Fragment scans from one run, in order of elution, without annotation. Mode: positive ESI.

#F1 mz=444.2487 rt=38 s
strong (>30%): 244.130 230.113
medium (5-30%): 264.091 247.126 215.141 214.092 213.082 212.107 211.106 203.102 198.127 184.107 173.127 168.086 167.079 148.100 140.075 116.067 102.056 86.096 71.059 70.066

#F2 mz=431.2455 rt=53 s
strong (>30%): 217.119 187.150
medium (5-30%): 332.142 307.016 300.153 292.146 283.083 262.004 260.963 249.991 244.120 231.099 229.108 218.124 215.139 205.096 199.111 197.133 171.108 157.101 142.124 87.098

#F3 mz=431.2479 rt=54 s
strong (>30%): 217.120
medium (5-30%): 412.232 351.067 332.146 329.193 318.163 224.093 218.124 215.139 203.074 198.101 197.122 188.076 187.143 172.126 164.993 164.070 156.078 155.085 142.127 127.041 72.081

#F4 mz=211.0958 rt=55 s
strong (>30%): 183.091 168.068
medium (5-30%): 197.071 196.066 187.046 184.086 182.127 169.063 167.063 153.067 137.074 126.073

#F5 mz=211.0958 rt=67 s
strong (>30%): 196.070 169.074 168.066
medium (5-30%): 197.061 193.082 184.111 183.086 182.075 161.135 142.051 84.079 72.043

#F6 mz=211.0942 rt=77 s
strong (>30%): 196.062 168.069
medium (5-30%): 197.067 192.056 184.076 183.091 167.063 165.059 155.076 142.059
weak (<5%): 182.081 181.082 177.996 169.071 168.971 162.100 70.071

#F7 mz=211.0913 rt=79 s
strong (>30%): 211.089 168.066
medium (5-30%): 197.063 196.063 194.093 184.098 183.091 181.079 165.059 155.076 93.044
weak (<5%): 193.082 188.066 169.070 98.065 95.053

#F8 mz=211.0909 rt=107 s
strong (>30%): 211.088 183.092 168.068
medium (5-30%): 197.066 196.064 182.070 169.063 166.125 138.984 138.128 127.099 125.073 50.030

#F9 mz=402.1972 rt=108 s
strong (>30%): 187.071 159.076
medium (5-30%): 328.072 309.165 308.146 298.147 260.089 259.129 227.061 223.131 215.139 203.102 199.071 182.093 181.096 169.096 160.085 155.128 148.062 147.125 116.072 84.079

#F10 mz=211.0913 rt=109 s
strong (>30%): 196.063 168.072
medium (5-30%): 198.092 197.073 184.094 183.100 169.076 167.121 166.068 161.079 154.070 84.958

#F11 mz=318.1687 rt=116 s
strong (>30%): 300.172 244.165 227.120
medium (5-30%): 301.174 283.140 282.164 255.114 245.135 228.116 226.158 203.120 181.100 173.124 153.102 152.073 147.112 131.056 130.070 125.072 120.084 84.079 70.066

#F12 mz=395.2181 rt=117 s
strong (>30%): 266.126 249.100 217.113 155.092 110.074 70.066
medium (5-30%): 363.173 345.168 334.197 322.174 314.169 264.072 245.113 244.134 231.095 229.154 221.100 209.091 191.077 168.099 167.072 111.089

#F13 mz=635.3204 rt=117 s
strong (>30%): 572.321 392.162 391.230 341.187 328.168 245.101 244.164
medium (5-30%): 635.330 571.321 526.275 342.167 310.154 294.122 283.114 258.139 254.134 217.126 200.080 184.120 181.103 147.114 120.081

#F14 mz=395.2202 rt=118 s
strong (>30%): 266.126 217.119 155.093 110.072
medium (5-30%): 363.188 328.136 322.170 314.176 267.128 249.099 248.118 235.116 221.100 218.122 217.050 181.098 170.092 71.067 70.065
weak (<5%): 346.162 345.170 250.104

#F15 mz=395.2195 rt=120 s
strong (>30%): 267.128 266.123 249.102 217.120 155.092 110.072
medium (5-30%): 363.182 345.173 322.171 253.085 250.102 248.120 247.137 244.166 209.087 194.129 183.150 147.079 126.088 122.069 71.071 70.064

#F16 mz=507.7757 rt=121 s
strong (>30%): 363.180 314.170 266.124 217.117
medium (5-30%): 476.261 474.211 446.212 364.179 345.165 318.155 315.170 272.139 235.115 226.119 218.119 208.107 197.118 181.100 180.109 155.094 110.072 70.065

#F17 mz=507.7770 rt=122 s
strong (>30%): 363.177 314.171 266.125 217.118
medium (5-30%): 491.229 474.213 473.226 446.215 346.156 345.170 342.182 328.178 300.148 249.099 246.123 237.122 235.120 218.122 208.111 199.110 191.084 110.072

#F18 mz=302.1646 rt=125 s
strong (>30%): 244.127 233.131 227.102 197.126 169.134 147.080 137.076 136.075 70.066
medium (5-30%): 261.113 233.045 215.120 198.128 181.096 170.134 168.062 157.141 130.052 121.064 102.056 84.047 72.076

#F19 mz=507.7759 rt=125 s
strong (>30%): 314.178 217.119
medium (5-30%): 475.212 474.207 446.211 364.181 363.176 346.148 315.177 294.187 277.114 267.111 266.136 249.098 246.116 235.111 213.126 208.102 199.143 166.060 156.084 110.070

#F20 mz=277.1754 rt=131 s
strong (>30%): 211.145 183.149 169.133 84.044 70.066
medium (5-30%): 264.203 244.128 228.107 227.100 213.152 212.143 197.126 195.146 194.117 184.152 170.134 151.131 147.078 130.051 98.061 86.097 72.070

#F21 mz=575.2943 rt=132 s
strong (>30%): 428.216 331.159 245.129 226.122 217.131
medium (5-30%): 447.258 429.215 332.164 323.168 314.135 246.136 244.132 229.150 227.109 218.136 214.121 198.122 126.052 120.081 115.088 106.055 70.064

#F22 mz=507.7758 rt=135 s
strong (>30%): 474.213 363.180 345.169 314.172 266.122 244.165 229.158 217.119
medium (5-30%): 491.229 346.154 318.151 249.099 237.120 208.102 199.141 191.083 185.159 183.152 181.096 155.094 120.078 70.066

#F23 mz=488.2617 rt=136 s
strong (>30%): 341.181 245.122 244.129 217.134 147.078 120.084
medium (5-30%): 342.186 326.216 279.131 261.125 246.128 233.127 229.175 227.103 218.142 212.145 211.142 202.132 197.133 183.152 86.095 70.064

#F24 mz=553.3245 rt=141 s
strong (>30%): 244.128 230.118 229.154 212.103
medium (5-30%): 553.331 441.256 440.246 343.197 326.190 325.185 309.146 308.172 307.179 213.104 211.143 197.133 195.079 184.109 183.150 167.082 86.096 70.064

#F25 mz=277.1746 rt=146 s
strong (>30%): 239.134 229.153 212.103 195.075 184.106 183.148 167.080 125.068 86.096 70.064
medium (5-30%): 263.137 248.135 211.139 185.094 143.045 136.039 126.064 124.077 122.055 105.046 96.087 96.043

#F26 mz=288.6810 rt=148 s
strong (>30%): 223.156 178.134 110.071
medium (5-30%): 252.097 251.153 243.056 224.165 209.031 206.131 180.137 167.071 145.060 135.081 129.104 120.042 116.072 111.072 103.053 95.061 87.098 86.098 70.063

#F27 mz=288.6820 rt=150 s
strong (>30%): 223.155 178.135 110.072
medium (5-30%): 251.152 224.151 206.122 179.135 116.069 111.074 86.097 70.065
weak (<5%): 255.973 244.121 234.122 193.120 181.105 176.003 161.109 138.066 112.078 95.061 84.085

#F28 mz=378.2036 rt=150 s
strong (>30%): 309.145 229.154 212.104 184.109 86.096
medium (5-30%): 340.142 337.221 326.182 270.145 267.136 239.140 211.141 203.067 185.107 175.076 167.085 157.062 151.055 115.051 98.059 87.099 87.057

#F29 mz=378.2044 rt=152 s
strong (>30%): 229.156 212.103 184.106 167.080 157.061
medium (5-30%): 310.142 309.154 308.165 300.122 271.146 267.134 239.143 230.157 203.062 195.080 183.149 183.116 175.069 111.028 87.057 86.097 70.063

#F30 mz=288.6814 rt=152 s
strong (>30%): 223.157 178.134 116.071 110.071
medium (5-30%): 251.149 246.136 244.147 241.172 224.168 206.124 186.967 172.101 161.103 156.047 150.124 141.096 117.072 111.075 95.063 84.044 83.064 70.067

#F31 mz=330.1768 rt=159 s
strong (>30%): 298.155 270.159 227.105 217.132 169.098 120.081 70.067
medium (5-30%): 299.157 271.167 245.127 229.115 225.131 219.111 218.137 199.111 183.115 152.094 141.101 126.052 118.090 84.044 72.081

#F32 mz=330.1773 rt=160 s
strong (>30%): 298.155 270.162 245.131 227.106 217.136 169.097
medium (5-30%): 299.154 248.100 229.125 225.125 218.137 199.115 183.106 170.096 141.103 139.088 137.067 120.085 102.056 84.042 72.083 70.066

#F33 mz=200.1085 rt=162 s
strong (>30%): 200.108 185.081 184.075 159.071
medium (5-30%): 186.086 176.993 174.089 173.081 172.078 168.078 167.072 162.059 160.073 156.964 156.079 145.053 144.079 135.950 131.075 130.060 105.033 92.045

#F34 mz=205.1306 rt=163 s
strong (>30%): 159.066
medium (5-30%): 203.140 186.091 179.086 178.030 175.060 174.055 173.087 172.077 162.052 161.079 160.083 158.057 156.079 147.067 145.045 131.075 130.082 120.043 117.059 105.035 103.050

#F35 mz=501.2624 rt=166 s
strong (>30%): 337.221 252.135 233.130 230.113 213.085 183.147 155.083
medium (5-30%): 408.178 399.202 365.211 329.181 318.149 301.186 261.127 245.128 240.173 217.129 204.137 184.152 136.074 120.083 70.063

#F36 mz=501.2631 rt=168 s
strong (>30%): 337.227 230.114
medium (5-30%): 408.187 365.219 329.181 301.189 273.118 269.162 261.125 252.131 245.131 240.168 233.127 229.101 217.134 213.087 204.142 184.076 183.149 155.082 136.077 70.066

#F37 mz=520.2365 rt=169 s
strong (>30%): 475.724 463.207 394.191 391.684
medium (5-30%): 488.707 476.720 476.243 440.714 432.708 430.704 430.180 422.201 394.694 392.192 381.658 372.671 326.136 317.128 305.130 272.118 263.136 228.090

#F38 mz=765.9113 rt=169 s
strong (>30%): 229.157
medium (5-30%): 742.398 595.333 531.294 530.304 365.222 337.227 302.144 301.181 284.136 277.114 261.120 245.127 240.176 230.152 217.135 183.153 155.081 127.097 70.066
weak (<5%): 376.227 252.131

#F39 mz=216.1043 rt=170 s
strong (>30%): 199.097 198.093 184.076 172.074
medium (5-30%): 216.102 186.060 183.072 182.094 176.071 170.067 160.078 159.070 156.081 154.064 145.050 144.054 130.064 85.064 77.039
weak (<5%): 196.114 163.055 117.045

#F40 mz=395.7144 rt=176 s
strong (>30%): 261.127 246.136 245.127 233.127 217.134 155.080 136.075 120.084 70.065
medium (5-30%): 371.203 331.162 302.152 290.145 229.154 218.136 152.091 150.898 148.077 127.089 98.059 91.056 86.096

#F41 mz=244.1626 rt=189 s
strong (>30%): 212.114 187.063 186.091 184.073 183.063 176.071 173.083 172.078 159.068 154.070 146.060
medium (5-30%): 242.182 202.087 188.067 168.169 168.078 160.901 150.054 131.067

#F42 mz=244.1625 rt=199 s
strong (>30%): 184.074 175.063 172.076 160.073 159.069
medium (5-30%): 242.157 216.103 212.111 197.079 196.089 186.057 176.062 168.086 162.055 161.046 158.063 147.063 146.060 145.052 98.059

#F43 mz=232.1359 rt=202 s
strong (>30%): 232.137 186.091 162.055 159.069
medium (5-30%): 214.130 190.100 188.076 187.089 184.076 175.061 173.083 172.079 163.056 160.075 158.063 148.070 144.056 130.064
weak (<5%): 176.076 133.052 126.037 103.057

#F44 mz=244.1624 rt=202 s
strong (>30%): 159.066
medium (5-30%): 216.094 215.092 212.102 210.090 199.098 198.083 195.980 184.072 180.077 176.075 175.065 173.075 172.077 166.051 162.056 160.077 158.063 146.067 130.062 105.046 96.050

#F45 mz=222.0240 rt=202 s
strong (>30%): 207.056 179.061
medium (5-30%): 197.073 152.049 102.043
weak (<5%): 222.021 209.013 194.920 181.079 180.068 178.157 176.028 172.034 171.049 170.063 153.043 151.047 149.010 129.053 104.056 84.085

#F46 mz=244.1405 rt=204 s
strong (>30%): 197.083 185.086 184.074 183.065 176.067 172.075 162.056 160.075 159.070 131.052
medium (5-30%): 242.152 216.103 212.106 211.091 188.072 175.068 168.078 163.059 158.062 147.071 146.059 130.060

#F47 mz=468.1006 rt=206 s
strong (>30%): 247.049
medium (5-30%): 412.289 337.256 331.823 318.093 317.968 317.037 273.048 265.056 262.055 253.046 249.045 246.156 244.139 242.158 241.112 239.087 225.067 213.171 207.052 179.069
weak (<5%): 144.049

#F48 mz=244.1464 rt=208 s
strong (>30%): 185.085 184.075 175.068 172.073 159.068
medium (5-30%): 242.161 212.111 200.106 197.017 187.082 186.064 183.070 176.065 175.994 174.055 173.100 168.084 162.053 160.071 158.057 120.028 103.057

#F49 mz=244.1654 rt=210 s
strong (>30%): 244.168 172.076 159.067
medium (5-30%): 242.158 215.094 198.092 197.079 187.063 185.077 184.071 175.061 174.046 173.075 162.055 160.069 158.057 147.071 131.067 120.049 117.065
weak (<5%): 231.927 109.075

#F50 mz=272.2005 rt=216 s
strong (>30%): 272.199 270.187 184.077 159.069
medium (5-30%): 199.103 188.074 186.089 185.083 175.061 172.080 170.059 162.054 158.059 146.060
weak (<5%): 201.138 198.086 176.071 169.079 161.079 160.074 120.049 116.005

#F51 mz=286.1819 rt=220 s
strong (>30%): 286.181 270.185 198.091 184.077 175.064 172.076 159.065
medium (5-30%): 271.190 268.179 242.162 235.063 227.128 199.098 188.066 185.080 183.065 173.081 163.059 162.052 160.075 155.069 130.067

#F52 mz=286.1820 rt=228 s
strong (>30%): 286.181 270.186 198.088 186.055 184.076 175.063 159.067 158.059
medium (5-30%): 268.168 240.137 213.106 212.113 199.094 188.070 185.081 183.068 174.053 172.078 162.057 160.076 151.118 146.060

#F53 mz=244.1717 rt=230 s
strong (>30%): 244.170 184.076 159.068
medium (5-30%): 242.152 186.084 185.081 175.065 173.083 172.075 160.073 158.061
weak (<5%): 198.087 188.069 183.069 174.083 169.085 168.080 147.067 146.063 145.055 131.065 92.055

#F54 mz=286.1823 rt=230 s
strong (>30%): 286.180 198.093 184.075 159.067
medium (5-30%): 284.208 270.190 268.165 212.105 200.104 199.097 186.060 183.069 177.040 176.070 175.063 174.058 173.077 172.076 162.056 158.062 156.075 146.060

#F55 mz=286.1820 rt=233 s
strong (>30%): 286.181 198.093 175.062 159.068
medium (5-30%): 240.135 226.125 212.103 202.086 199.092 196.078 188.067 186.087 185.073 184.075 183.071 176.068 174.046 172.076 162.057 160.078 158.061 156.078

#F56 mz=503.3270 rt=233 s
strong (>30%): 260.164 244.171
medium (5-30%): 261.171 245.169
weak (<5%): 405.170 382.143 365.873 344.694 331.219 315.133 285.150 258.181 246.177 243.763 232.938 213.077 201.108 172.068 171.149 162.051 160.077 152.153

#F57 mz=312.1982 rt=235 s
strong (>30%): 312.199 198.085 185.083 184.076 159.066
medium (5-30%): 310.670 296.203 295.106 294.187 277.124 238.122 225.871 223.102 210.085 201.117 200.106 199.098 178.021 175.986 175.065 172.076 160.077

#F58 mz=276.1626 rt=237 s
strong (>30%): 276.164 274.181 188.071 175.062
medium (5-30%): 230.115 204.077 202.089 191.057 186.096 184.076 176.069 174.057 173.081 172.093 168.078 161.059 160.037 159.064 147.065 146.067 145.022 130.062

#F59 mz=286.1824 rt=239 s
strong (>30%): 286.181 198.091 184.073 172.077 159.067
medium (5-30%): 270.189 214.120 202.086 200.080 199.097 188.065 185.082 183.068 176.070 175.063 174.059 162.053 160.077 158.058 156.080 146.060
weak (<5%): 268.170

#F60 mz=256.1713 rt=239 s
strong (>30%): 256.172 188.071 186.056 184.077 175.064 172.078 159.066 147.071
medium (5-30%): 231.946 202.098 200.070 198.092 196.069 185.083 183.065 176.070 174.058 168.094 162.055 158.067 146.057 118.067

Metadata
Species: Pseudomonas aeruginosa
Mass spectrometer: microTOF LC
Run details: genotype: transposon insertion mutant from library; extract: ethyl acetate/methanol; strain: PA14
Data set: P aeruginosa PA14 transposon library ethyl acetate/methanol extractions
